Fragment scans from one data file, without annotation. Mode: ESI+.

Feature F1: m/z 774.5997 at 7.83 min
Very strong, over 60%: 605.549 / 774.605. Strong, 25 to 60%: 633.627. Medium, 5 to 25%: 170.058.

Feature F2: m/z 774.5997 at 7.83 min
Very strong, over 60%: 605.549 / 774.606 / 633.622. Medium, 5 to 25%: 170.058.

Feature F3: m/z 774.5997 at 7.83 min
Very strong, over 60%: 605.549 / 774.607 / 633.624. Medium, 5 to 25%: 170.058.

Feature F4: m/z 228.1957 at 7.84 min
Very strong, over 60%: 228.196. Strong, 25 to 60%: 226.180.

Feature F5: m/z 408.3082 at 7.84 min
Very strong, over 60%: 81.019.

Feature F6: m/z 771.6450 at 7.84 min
Very strong, over 60%: 95.085 / 81.070. Strong, 25 to 60%: 109.101 / 83.085 / 603.533 / 107.086 / 93.070.

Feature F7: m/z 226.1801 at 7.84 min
Very strong, over 60%: 226.180.

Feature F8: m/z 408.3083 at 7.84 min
Very strong, over 60%: 250.178 / 221.175 / 81.019. Strong, 25 to 60%: 391.342 / 266.173.

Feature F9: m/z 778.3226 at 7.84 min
Very strong, over 60%: 778.323. Weak, up to 5%: 507.276 / 566.288 / 551.266 / 565.281 / 719.311 / 582.284 / 749.286 / 690.270.

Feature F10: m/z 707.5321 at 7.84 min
Very strong, over 60%: 704.522. Strong, 25 to 60%: 705.526 / 202.078 / 678.506. Medium, 5 to 25%: 700.488 / 664.491 / 679.510 / 701.492 / 665.494. Weak, up to 5%: 580.397.

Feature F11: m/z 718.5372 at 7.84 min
Very strong, over 60%: 577.519 / 718.547 / 184.073 / 549.488. Medium, 5 to 25%: 422.267 / 170.058 / 86.096.

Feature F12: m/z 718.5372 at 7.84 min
Very strong, over 60%: 577.519 / 718.544. Strong, 25 to 60%: 184.073 / 549.488. Medium, 5 to 25%: 422.266 / 170.058 / 578.522.

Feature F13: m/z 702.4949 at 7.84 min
Very strong, over 60%: 700.488. Medium, 5 to 25%: 702.494.

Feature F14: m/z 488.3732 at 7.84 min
Very strong, over 60%: 437.341 / 488.367 / 109.101.

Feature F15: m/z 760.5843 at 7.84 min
Very strong, over 60%: 760.584.

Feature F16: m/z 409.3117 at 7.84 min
Very strong, over 60%: 251.181 / 81.019 / 222.179 / 221.175 / 250.178.

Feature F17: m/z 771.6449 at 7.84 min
Very strong, over 60%: 603.534. Strong, 25 to 60%: 95.086.

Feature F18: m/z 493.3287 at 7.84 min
Very strong, over 60%: 493.327. Medium, 5 to 25%: 475.317.

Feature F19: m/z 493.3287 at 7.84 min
Very strong, over 60%: 493.325. Medium, 5 to 25%: 475.318.

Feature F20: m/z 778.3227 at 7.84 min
Very strong, over 60%: 778.323. Medium, 5 to 25%: 507.275 / 551.266 / 492.252. Weak, up to 5%: 565.281 / 433.239 / 419.223 / 690.271 / 448.263 / 523.274.

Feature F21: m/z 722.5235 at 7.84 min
Very strong, over 60%: 720.517. Medium, 5 to 25%: 722.524.

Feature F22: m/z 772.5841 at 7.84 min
Very strong, over 60%: 772.584.

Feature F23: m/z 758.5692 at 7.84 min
Very strong, over 60%: 758.569.

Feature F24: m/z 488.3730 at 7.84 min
Very strong, over 60%: 488.368.

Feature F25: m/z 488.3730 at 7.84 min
Very strong, over 60%: 488.371.

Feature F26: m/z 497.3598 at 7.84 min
Very strong, over 60%: 497.355. Medium, 5 to 25%: 480.399.

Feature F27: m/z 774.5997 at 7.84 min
Very strong, over 60%: 605.549 / 774.605 / 633.616. Medium, 5 to 25%: 170.058 / 632.634.

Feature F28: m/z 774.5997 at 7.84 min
Very strong, over 60%: 605.549 / 774.606 / 633.614. Medium, 5 to 25%: 170.058 / 632.635.

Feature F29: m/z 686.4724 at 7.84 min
Very strong, over 60%: 686.473.

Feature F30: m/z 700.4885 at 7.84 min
Very strong, over 60%: 700.488.

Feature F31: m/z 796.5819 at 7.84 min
Very strong, over 60%: 796.582. Weak, up to 5%: 88.510.

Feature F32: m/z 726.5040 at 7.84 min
Very strong, over 60%: 726.504.

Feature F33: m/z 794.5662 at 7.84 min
Very strong, over 60%: 794.567. Weak, up to 5%: 88.286.

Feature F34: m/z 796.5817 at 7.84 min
Very strong, over 60%: 796.582. Weak, up to 5%: 88.510.

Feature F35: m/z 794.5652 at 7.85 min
Very strong, over 60%: 794.565. Medium, 5 to 25%: 792.561.

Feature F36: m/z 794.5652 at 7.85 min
Very strong, over 60%: 794.567.

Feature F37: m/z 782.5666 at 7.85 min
Very strong, over 60%: 782.567.

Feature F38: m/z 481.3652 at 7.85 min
Very strong, over 60%: 481.365. Weak, up to 5%: 53.485.

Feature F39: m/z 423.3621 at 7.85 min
Very strong, over 60%: 423.362.

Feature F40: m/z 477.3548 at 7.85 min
Very strong, over 60%: 477.355.

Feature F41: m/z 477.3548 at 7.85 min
Very strong, over 60%: 53.037.

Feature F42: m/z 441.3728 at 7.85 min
Very strong, over 60%: 81.070 / 95.085 / 441.376 / 423.364 / 69.070. Strong, 25 to 60%: 109.101 / 107.086 / 138.091 / 121.101 / 93.070.

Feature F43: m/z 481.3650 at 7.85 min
Very strong, over 60%: 481.365. Weak, up to 5%: 53.485.

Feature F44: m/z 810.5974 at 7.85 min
Very strong, over 60%: 228.196. Strong, 25 to 60%: 244.191 / 226.180. Medium, 5 to 25%: 229.199 / 810.597 / 245.194 / 227.183.

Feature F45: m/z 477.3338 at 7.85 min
Very strong, over 60%: 477.339. Weak, up to 5%: 53.037.

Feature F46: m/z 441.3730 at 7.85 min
Very strong, over 60%: 441.374.

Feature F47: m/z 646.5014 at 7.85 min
Very strong, over 60%: 646.502. Weak, up to 5%: 71.834.

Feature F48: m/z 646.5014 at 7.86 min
Very strong, over 60%: 646.502. Weak, up to 5%: 71.834.

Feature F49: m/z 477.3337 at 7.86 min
Very strong, over 60%: 53.037.

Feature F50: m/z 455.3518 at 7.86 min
Very strong, over 60%: 455.352.

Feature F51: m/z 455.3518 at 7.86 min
Very strong, over 60%: 81.070 / 109.101 / 455.356 / 69.070 / 95.085 / 107.086 / 86.096 / 67.054 / 93.070. Strong, 25 to 60%: 437.341.

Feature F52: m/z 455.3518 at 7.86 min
Very strong, over 60%: 455.306.

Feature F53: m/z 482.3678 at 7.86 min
Very strong, over 60%: 481.365. Strong, 25 to 60%: 482.368.

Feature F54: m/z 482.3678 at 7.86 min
Very strong, over 60%: 482.368. Weak, up to 5%: 53.597.

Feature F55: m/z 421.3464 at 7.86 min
Very strong, over 60%: 421.346.

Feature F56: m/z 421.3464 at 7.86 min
Very strong, over 60%: 81.070 / 421.349 / 69.070 / 95.085 / 107.085.

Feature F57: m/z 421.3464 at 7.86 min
Very strong, over 60%: 421.346. Strong, 25 to 60%: 81.070.

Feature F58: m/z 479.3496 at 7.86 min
Very strong, over 60%: 479.350. Strong, 25 to 60%: 477.355.

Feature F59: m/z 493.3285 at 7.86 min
Very strong, over 60%: 493.329.

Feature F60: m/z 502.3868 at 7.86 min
Very strong, over 60%: 502.387. Weak, up to 5%: 55.821.

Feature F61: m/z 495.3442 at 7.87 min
Very strong, over 60%: 495.344. Medium, 5 to 25%: 477.346.

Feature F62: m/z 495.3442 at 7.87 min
Very strong, over 60%: 495.343.

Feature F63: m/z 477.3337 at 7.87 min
Very strong, over 60%: 477.334.

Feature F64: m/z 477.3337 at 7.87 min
Very strong, over 60%: 477.340. Weak, up to 5%: 53.037.

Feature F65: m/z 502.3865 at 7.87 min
Very strong, over 60%: 502.386. Weak, up to 5%: 55.821.

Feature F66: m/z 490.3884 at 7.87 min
Very strong, over 60%: 490.387.

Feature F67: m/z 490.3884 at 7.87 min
Very strong, over 60%: 490.388.

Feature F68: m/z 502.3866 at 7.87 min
Very strong, over 60%: 502.387.

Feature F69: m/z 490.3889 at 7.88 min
Very strong, over 60%: 490.403.

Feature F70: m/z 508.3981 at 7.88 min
Very strong, over 60%: 508.399.

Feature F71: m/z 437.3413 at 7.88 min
Very strong, over 60%: 149.096 / 419.331 / 109.101 / 81.070 / 95.086. Strong, 25 to 60%: 107.086 / 363.325 / 135.117 / 125.096.

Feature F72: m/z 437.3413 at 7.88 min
Very strong, over 60%: 437.346. Medium, 5 to 25%: 419.331 / 109.101.

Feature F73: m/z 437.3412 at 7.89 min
Very strong, over 60%: 437.348. Medium, 5 to 25%: 419.331 / 109.101.

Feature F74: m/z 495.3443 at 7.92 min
Very strong, over 60%: 495.342.

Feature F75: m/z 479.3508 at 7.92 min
Very strong, over 60%: 479.351.

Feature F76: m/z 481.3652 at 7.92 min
Very strong, over 60%: 481.365. Strong, 25 to 60%: 479.351.

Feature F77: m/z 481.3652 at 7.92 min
Very strong, over 60%: 481.365. Weak, up to 5%: 53.485.

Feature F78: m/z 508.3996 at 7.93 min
Very strong, over 60%: 508.399. Strong, 25 to 60%: 490.417.

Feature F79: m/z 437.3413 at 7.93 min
Very strong, over 60%: 437.294.

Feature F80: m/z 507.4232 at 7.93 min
Very strong, over 60%: 506.420. Strong, 25 to 60%: 507.423.

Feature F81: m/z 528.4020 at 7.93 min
Very strong, over 60%: 528.402. Weak, up to 5%: 58.712.

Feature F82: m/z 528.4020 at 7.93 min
Very strong, over 60%: 528.402. Weak, up to 5%: 58.712.

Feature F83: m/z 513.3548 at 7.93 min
Very strong, over 60%: 513.352.

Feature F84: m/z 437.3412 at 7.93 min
Very strong, over 60%: 437.346.

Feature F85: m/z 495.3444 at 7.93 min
Very strong, over 60%: 495.344.

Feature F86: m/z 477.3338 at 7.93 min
Very strong, over 60%: 477.333. Weak, up to 5%: 53.037.

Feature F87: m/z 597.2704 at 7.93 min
Very strong, over 60%: 597.270.

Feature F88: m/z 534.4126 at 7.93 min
Very strong, over 60%: 534.413. Weak, up to 5%: 59.380.

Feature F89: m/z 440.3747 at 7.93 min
Very strong, over 60%: 440.375.

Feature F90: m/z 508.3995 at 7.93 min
Very strong, over 60%: 508.398.

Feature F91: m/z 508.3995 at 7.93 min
Very strong, over 60%: 508.397.

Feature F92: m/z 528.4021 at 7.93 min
Very strong, over 60%: 528.402. Weak, up to 5%: 58.712.

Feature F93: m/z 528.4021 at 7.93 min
Very strong, over 60%: 528.402. Weak, up to 5%: 58.712.

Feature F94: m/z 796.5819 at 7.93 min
Very strong, over 60%: 796.581.

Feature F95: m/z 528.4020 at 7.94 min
Very strong, over 60%: 528.403. Weak, up to 5%: 58.712.

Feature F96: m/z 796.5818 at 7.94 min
Very strong, over 60%: 796.582. Weak, up to 5%: 88.510.

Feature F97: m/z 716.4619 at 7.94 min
Very strong, over 60%: 716.462.

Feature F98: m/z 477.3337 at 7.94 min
Very strong, over 60%: 477.334.

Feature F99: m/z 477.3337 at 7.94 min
Very strong, over 60%: 477.333. Weak, up to 5%: 53.037.

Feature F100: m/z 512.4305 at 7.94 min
Very strong, over 60%: 512.431.

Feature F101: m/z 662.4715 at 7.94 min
Very strong, over 60%: 662.471.

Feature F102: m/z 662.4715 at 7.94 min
Very strong, over 60%: 662.480.

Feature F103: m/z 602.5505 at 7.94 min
Very strong, over 60%: 534.413. Strong, 25 to 60%: 535.416 / 588.498. Medium, 5 to 25%: 440.375 / 441.374 / 602.551 / 589.502. Weak, up to 5%: 442.375 / 536.420 / 590.502.

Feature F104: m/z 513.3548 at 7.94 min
Very strong, over 60%: 513.351.

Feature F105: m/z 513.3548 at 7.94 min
Very strong, over 60%: 513.353.

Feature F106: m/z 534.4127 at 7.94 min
Very strong, over 60%: 534.413. Weak, up to 5%: 59.380.

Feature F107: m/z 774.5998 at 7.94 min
Very strong, over 60%: 774.600.

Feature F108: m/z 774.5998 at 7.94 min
Very strong, over 60%: 605.550 / 774.606. Strong, 25 to 60%: 633.629. Medium, 5 to 25%: 170.058 / 632.635.

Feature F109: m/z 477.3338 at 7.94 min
Very strong, over 60%: 477.334. Weak, up to 5%: 53.037.

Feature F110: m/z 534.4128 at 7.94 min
Very strong, over 60%: 534.413. Weak, up to 5%: 59.380.

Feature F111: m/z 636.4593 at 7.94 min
Very strong, over 60%: 636.460.

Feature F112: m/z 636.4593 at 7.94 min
Very strong, over 60%: 495.441. Medium, 5 to 25%: 636.459.

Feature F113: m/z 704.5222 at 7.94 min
Very strong, over 60%: 704.522.

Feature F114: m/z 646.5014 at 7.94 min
Very strong, over 60%: 646.499. Weak, up to 5%: 71.834.

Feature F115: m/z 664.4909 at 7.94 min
Very strong, over 60%: 664.491.

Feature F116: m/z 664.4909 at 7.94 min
Very strong, over 60%: 523.472. Strong, 25 to 60%: 664.489.

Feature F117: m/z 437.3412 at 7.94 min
Very strong, over 60%: 437.341.

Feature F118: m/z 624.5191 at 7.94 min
Very strong, over 60%: 422.363.
